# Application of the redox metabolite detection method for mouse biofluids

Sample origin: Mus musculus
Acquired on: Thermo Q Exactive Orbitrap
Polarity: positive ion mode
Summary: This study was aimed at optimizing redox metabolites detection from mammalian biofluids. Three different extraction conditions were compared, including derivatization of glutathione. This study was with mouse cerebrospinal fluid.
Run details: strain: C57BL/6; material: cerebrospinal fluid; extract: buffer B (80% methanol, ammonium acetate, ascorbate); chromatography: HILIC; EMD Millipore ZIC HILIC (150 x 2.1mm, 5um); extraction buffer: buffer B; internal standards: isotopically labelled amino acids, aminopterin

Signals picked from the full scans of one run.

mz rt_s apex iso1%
112.076 330 1.7e4 -
151.048 331 7.3e4 -
277.237 331 2.1e4 -
235.154 331 2.0e4 -
140.013 331 1.8e4 -
116.016 331 1.6e4 -
159.076 333 5.9e4 -
200.045 333 2.5e4 -
425.286 333 2.5e4 -
305.303 333 2.4e4 -
90.091 333 2.2e4 -
140.959 333 2.2e4 -
483.407 333 1.8e4 -
191.128 333 1.8e4 -
305.171 333 1.6e4 -
183.083 334 3.0e4 -
181.122 334 2.6e4 -
126.091 334 2.0e4 -
177.112 334 1.9e4 -
158.190 334 1.7e4 -
317.149 334 1.5e4 -
262.165 336 2.0e4 -
145.105 339 2.0e4 -
120.044 339 1.7e4 -
156.102 339 1.5e4 -
86.096 340 7.3e4 -
211.180 340 2.5e4 -
223.075 340 2.2e4 -
300.201 340 2.2e4 -
217.068 340 2.1e4 -
293.174 340 1.6e4 -
144.927 342 6.4e4 -
244.932 342 3.9e4 -
280.162 342 2.6e4 -
234.917 343 3.3e4 -
322.909 343 3.2e4 -
190.071 343 3.0e4 -
79.021 343 2.3e4 -
234.148 343 2.3e4 -
125.060 343 2.0e4 -
522.384 343 1.9e4 -
171.124 345 7.2e4 -
181.028 345 2.8e4 -
400.887 345 2.4e4 -
116.071 345 1.7e4 -
382.876 345 1.7e4 -
129.091 345 1.7e4 -
158.045 346 4.0e4 -
279.179 346 2.1e4 -
852.795 346 1.7e4 -
76.076 348 5.8e4 -
198.087 348 4.4e4 -
261.071 348 3.2e4 -
185.153 348 2.9e4 -
203.143 348 2.6e4 -
202.071 348 2.6e4 -
374.107 348 2.5e4 -
272.075 348 2.3e4 -
233.113 348 1.9e4 -
157.086 348 1.8e4 -
168.138 348 1.8e4 -
128.070 348 1.8e4 -
137.096 348 1.7e4 -
266.914 348 1.7e4 -
125.107 348 1.7e4 -
219.097 349 6.0e4 -
215.066 349 3.0e4 -
186.076 349 2.9e4 -
299.085 349 2.6e4 -
164.136 349 2.3e4 -
190.082 351 2.6e4 -
174.014 351 2.3e4 -
307.043 352 4.5e4 -
168.946 352 3.3e4 -
225.196 352 2.5e4 -
163.112 352 2.0e4 -
177.112 352 2.0e4 -
836.766 352 2.0e4 -
218.113 354 7.6e4 -
272.095 354 4.4e4 -
127.073 354 3.8e4 -
195.996 354 3.3e4 -
188.055 354 2.9e4 -
304.899 354 2.5e4 -
215.164 354 2.4e4 -
90.091 354 2.4e4 -
361.221 354 2.3e4 -
337.143 354 2.1e4 -
476.321 354 2.0e4 -
116.107 354 2.0e4 -
154.086 354 2.0e4 -
824.766 354 1.7e4 -
601.522 355 2.1e4 -
808.736 355 2.0e4 -
417.237 355 1.8e4 -
612.181 357 3.6e4 -
794.721 357 1.9e4 -
183.138 357 1.9e4 -
284.331 357 1.8e4 -
127.050 358 5.4e4 -
378.357 358 1.7e4 -
238.180 358 1.7e4 -
293.074 360 6.7e4 -
546.463 360 3.2e4 -
171.040 360 2.7e4 -
158.117 360 2.5e4 -
239.128 360 2.4e4 -
305.303 360 2.0e4 -
221.138 360 2.0e4 -
900.798 360 1.8e4 -
372.318 360 1.8e4 -
138.116 361 7.1e4 -
185.056 361 4.9e4 -
314.146 361 2.7e4 -
315.056 361 2.3e4 -
128.070 361 2.0e4 -
196.126 361 1.8e4 -
213.196 361 1.7e4 -
175.071 363 3.3e4 -
539.163 363 1.8e4 -
253.079 364 5.0e4 -
235.154 364 2.1e4 -
164.092 366 5.5e4 -
278.086 366 3.5e4 -
336.105 366 2.9e4 -
99.055 366 2.3e4 -
230.175 366 2.1e4 -
133.032 367 6.4e4 -
172.097 367 3.1e4 -
213.087 367 2.9e4 -
931.848 367 2.4e4 -
145.122 367 1.9e4 -
172.060 369 7.8e4 -
471.105 369 2.6e4 -
183.138 369 2.2e4 -
251.070 369 2.2e4 -
229.199 369 1.8e4 -
135.044 369 1.7e4 -
249.206 369 1.5e4 -
261.120 370 4.5e4 -
155.069 370 3.9e4 -
171.076 370 3.5e4 -
243.116 370 3.1e4 -
307.113 370 3.0e4 -
489.360 370 2.5e4 -
277.179 370 2.4e4 -
214.082 370 2.2e4 -
212.212 370 1.9e4 -
906.841 370 1.9e4 -
336.092 370 1.8e4 -
879.815 370 1.8e4 -
370.431 370 1.7e4 -
333.092 372 5.0e4 -
211.021 372 4.9e4 -
158.068 372 4.4e4 -
231.995 372 3.8e4 -
198.040 372 3.2e4 -
186.944 372 2.9e4 -
109.063 372 2.8e4 -
138.076 372 2.6e4 -
822.751 372 2.5e4 -
191.111 372 2.4e4 -
333.299 372 2.3e4 -
408.368 372 2.2e4 -
285.200 372 2.1e4 -
136.076 372 2.0e4 -
452.394 372 1.9e4 -
318.950 373 6.1e4 -
234.006 373 6.1e4 -
240.142 373 4.3e4 -
194.048 373 4.1e4 -
140.118 373 3.2e4 -
236.113 373 3.0e4 -
794.720 373 2.8e4 -
127.112 373 2.8e4 -
212.164 373 2.7e4 -
278.247 373 2.3e4 -
165.091 373 2.3e4 -
535.264 373 2.2e4 -
601.522 373 2.1e4 -
200.201 373 2.0e4 -
84.044 373 1.9e4 -
836.766 373 1.9e4 -
214.992 375 3.4e4 -
201.134 375 3.2e4 -
118.065 375 2.7e4 -
317.149 375 2.6e4 -
144.175 375 2.1e4 -
121.101 375 1.9e4 -
131.081 375 1.8e4 -
172.966 375 1.8e4 -
275.163 375 1.8e4 -
380.983 376 7.7e4 -
129.018 376 7.1e4 -
157.086 376 2.3e4 -
79.021 376 2.0e4 -
91.054 376 2.0e4 -
219.097 376 1.9e4 -
665.464 376 1.9e4 -
319.078 376 1.9e4 -
